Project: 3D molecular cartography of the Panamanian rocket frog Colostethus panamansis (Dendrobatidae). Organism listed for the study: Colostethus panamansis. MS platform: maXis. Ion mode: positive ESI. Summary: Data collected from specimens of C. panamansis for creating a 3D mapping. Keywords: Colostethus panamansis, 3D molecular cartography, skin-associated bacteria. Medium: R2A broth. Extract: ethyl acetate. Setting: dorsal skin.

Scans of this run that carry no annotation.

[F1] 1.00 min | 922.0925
# strong
922.0954
# weak
133.0412, 197.1366, 282.1261, 292.0996, 384.8622, 406.8527, 480.7731, 480.8531, 520.8807, 574.7100, 608.9663, 629.6659, 857.9793

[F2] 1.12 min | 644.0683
# strong
106.9648, 122.9455, 158.9909, 164.9478, 226.9899, 232.9478, 242.9631, 258.9292, 288.9659, 300.9472, 304.9472, 362.9964, 368.9451, 436.9455

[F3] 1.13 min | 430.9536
# strong
158.9899, 226.9883
# weak
122.9437, 159.9951, 164.9472, 294.1201, 294.9336, 338.9984, 429.3379

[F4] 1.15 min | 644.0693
# strong
122.9453, 158.9866, 174.9658, 220.9676, 226.9901, 242.9641, 258.9401, 300.9438, 304.9453, 362.9901, 368.9396, 430.9866
# weak
236.9371, 378.9611

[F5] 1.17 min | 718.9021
# strong
226.9885, 242.9647
# weak
106.9675, 122.9435, 158.9889, 174.9664, 244.9652, 258.9416, 310.9644, 362.9845, 378.9593, 430.9875, 446.9607

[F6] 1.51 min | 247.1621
# strong
116.0891, 118.1052, 132.0959, 202.1512
# weak
102.0661, 112.1023, 115.0668, 115.1034, 130.0710, 133.1037, 148.0809, 158.1167, 159.1031, 229.1684

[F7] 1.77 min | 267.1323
# strong
110.0876, 156.1008, 176.1102, 183.1423, 211.1413, 221.1374, 249.1380
# weak
98.0735, 111.0980, 141.0896, 148.1083, 177.1155, 210.1599, 222.1369

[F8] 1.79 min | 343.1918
# strong
127.1063, 189.1172
# weak
126.0714, 128.1100, 155.1080, 211.1396, 286.1822

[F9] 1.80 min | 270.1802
# strong
183.1406, 210.1577, 211.1422
# weak
98.0766, 110.0898, 111.0914, 140.0965, 141.0875, 165.1288, 182.1579, 186.9658, 195.1121, 212.1518, 236.1412

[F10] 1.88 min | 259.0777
# strong
127.0525, 202.1038, 203.1092, 206.1002
# weak
128.0588, 141.0689, 155.0762, 185.0766, 191.1086, 192.1188, 201.0976, 218.1020, 219.1099, 220.1165

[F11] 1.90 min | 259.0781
# strong
127.0518, 202.1036, 206.1021, 220.1169
# weak
128.0624, 139.0552, 156.0819, 185.0751, 191.1116, 201.0921, 203.1085, 204.0877, 218.1029, 219.1091

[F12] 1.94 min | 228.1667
# strong
98.0722, 141.0912, 141.1241, 169.1240
# weak
116.0787, 124.0893, 137.1227, 142.1232, 145.0968, 157.1128, 170.1234, 184.9839, 195.0259, 202.9928
